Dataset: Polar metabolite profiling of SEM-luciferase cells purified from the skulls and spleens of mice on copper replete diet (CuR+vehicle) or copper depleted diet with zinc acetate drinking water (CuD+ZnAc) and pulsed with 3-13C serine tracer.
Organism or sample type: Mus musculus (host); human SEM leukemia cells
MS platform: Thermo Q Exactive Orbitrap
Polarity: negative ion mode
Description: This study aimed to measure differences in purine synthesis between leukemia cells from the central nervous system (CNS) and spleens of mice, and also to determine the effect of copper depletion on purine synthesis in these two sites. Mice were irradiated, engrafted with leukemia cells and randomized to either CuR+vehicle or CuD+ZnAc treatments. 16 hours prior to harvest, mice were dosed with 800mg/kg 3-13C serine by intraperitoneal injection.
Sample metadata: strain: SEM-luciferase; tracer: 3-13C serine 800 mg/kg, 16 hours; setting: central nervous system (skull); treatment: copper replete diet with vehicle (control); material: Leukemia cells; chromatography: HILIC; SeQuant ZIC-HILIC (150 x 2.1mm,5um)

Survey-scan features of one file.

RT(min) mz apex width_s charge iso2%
15.66 197.997 2.2e5 41 - -
15.68 101.025 2.9e6 27 - -
15.68 141.002 1.3e6 16 1 -
15.68 383.970 1.8e5 25 - -
15.70 231.993 1.8e5 15 - -
15.72 271.988 6.3e5 15 - -
15.74 192.912 1.7e5 60 - -
15.76 116.929 1.2e6 16 - -
15.78 145.015 1.1e6 11 - -
15.78 444.967 3.9e5 21 1 -
15.80 155.000 9.9e5 16 - -
15.80 125.900 1.4e5 8 - -
15.84 175.017 1.8e5 72 - -
15.90 125.901 2.2e5 7 - -
15.90 197.978 2.0e5 28 - -
15.92 135.030 3.1e6 11 - -
15.92 367.053 2.9e5 65 - -
15.92 265.021 2.7e5 26 - -
15.92 571.000 2.1e5 43 - -
15.92 779.964 1.4e5 29 - -
15.93 80.965 1.4e6 12 - -
15.93 389.477 3.2e5 15 2 -
15.93 494.892 1.7e5 34 - -
15.95 106.996 4.2e6 32 - -
15.99 155.000 8.0e5 21 - -
16.01 125.900 1.5e5 5 - -
16.05 101.025 2.1e6 8 - -
16.09 125.900 1.6e5 7 - -
16.11 195.907 4.6e5 72 - -
16.13 363.979 3.5e6 20 1 6
16.15 129.020 2.8e6 5 - -
16.15 288.951 2.7e5 67 - -
16.15 372.973 2.2e5 46 - -
16.17 123.999 2.0e6 8 - -
16.17 309.986 1.6e5 16 - -
16.17 207.013 1.5e5 76 - -
16.19 396.972 3.0e5 35 - -
16.19 390.983 1.7e5 48 - -
16.21 135.030 2.9e6 11 - -
16.21 125.900 1.6e5 6 - -
16.23 197.978 2.0e5 18 - -
16.27 129.020 3.0e6 12 - -
16.27 101.025 2.4e6 15 - -
16.27 80.965 1.4e6 32 - -
16.27 127.004 1.3e6 6 - -
16.27 88.988 1.1e6 29 - -
16.27 272.884 7.6e5 62 - -
16.27 112.988 6.3e5 27 - -
16.27 231.975 3.5e5 28 - -
16.27 353.976 3.0e5 21 - -
16.27 381.989 2.3e5 24 - -
16.27 405.033 2.2e5 13 - -
16.27 250.949 1.8e5 111 - -
16.29 194.907 2.7e6 76 - -
16.29 258.922 2.0e5 185 - -
16.33 328.926 1.9e5 112 - -
16.33 273.884 1.7e5 52 - -
16.35 125.900 1.6e5 27 - -
16.37 123.999 2.1e6 12 - -
16.39 261.967 5.4e5 19 1 -
16.40 127.004 1.1e6 28 - -
16.44 123.999 2.0e6 5 - -
16.44 197.978 2.0e5 21 - -
16.44 406.904 1.6e5 46 - -
16.46 197.997 1.9e5 45 - -
16.48 106.996 3.7e6 8 - -
16.56 96.970 2.0e6 8 - -
16.56 145.015 1.1e6 32 - -
16.58 175.018 1.6e5 75 - -
16.60 175.035 1.6e5 8 - -
16.62 129.020 2.8e6 14 - -
16.64 106.996 4.0e6 33 - -
16.64 101.025 2.3e6 19 - -
16.64 235.954 2.9e5 35 - -
16.66 297.884 2.6e5 38 - -
16.70 313.932 2.5e5 33 - -
16.72 208.935 1.7e5 65 - -
16.76 295.886 3.9e5 40 - -
16.78 123.999 1.8e6 5 - -
16.78 254.016 5.4e5 45 - -
16.80 129.020 2.8e6 8 - -
16.80 96.970 2.1e6 32 - -
16.82 135.030 3.1e6 25 - -
16.82 155.000 8.1e5 31 - -
16.82 226.997 3.3e5 46 - -
16.86 197.979 1.7e5 35 - -
16.88 123.999 2.0e6 9 - -
16.90 125.901 2.6e5 24 - -
16.92 101.025 2.2e6 12 - -
16.97 132.868 2.3e5 40 - -
16.99 197.979 1.5e5 33 - -
17.01 135.030 3.2e6 9 - -
17.01 129.020 2.6e6 17 - -
17.01 123.999 2.1e6 24 - -
17.01 127.004 1.1e6 19 - -
17.01 125.900 2.8e5 5 - -
17.03 80.965 1.4e6 27 - -
17.03 99.009 1.1e6 41 - -
17.09 125.900 2.6e5 11 - -
17.11 94.983 1.5e5 12 - -
17.17 127.004 1.0e6 7 - -
17.27 125.901 2.2e5 12 - -
17.29 100.986 1.6e6 26 - -
17.29 99.009 1.0e6 6 - -
17.31 135.030 3.4e6 14 - -
17.33 101.025 1.9e6 15 - -
17.33 96.970 1.8e6 12 - -
17.35 80.965 1.4e6 13 - -
17.35 197.978 1.6e5 26 - -
17.41 96.970 1.7e6 5 - -
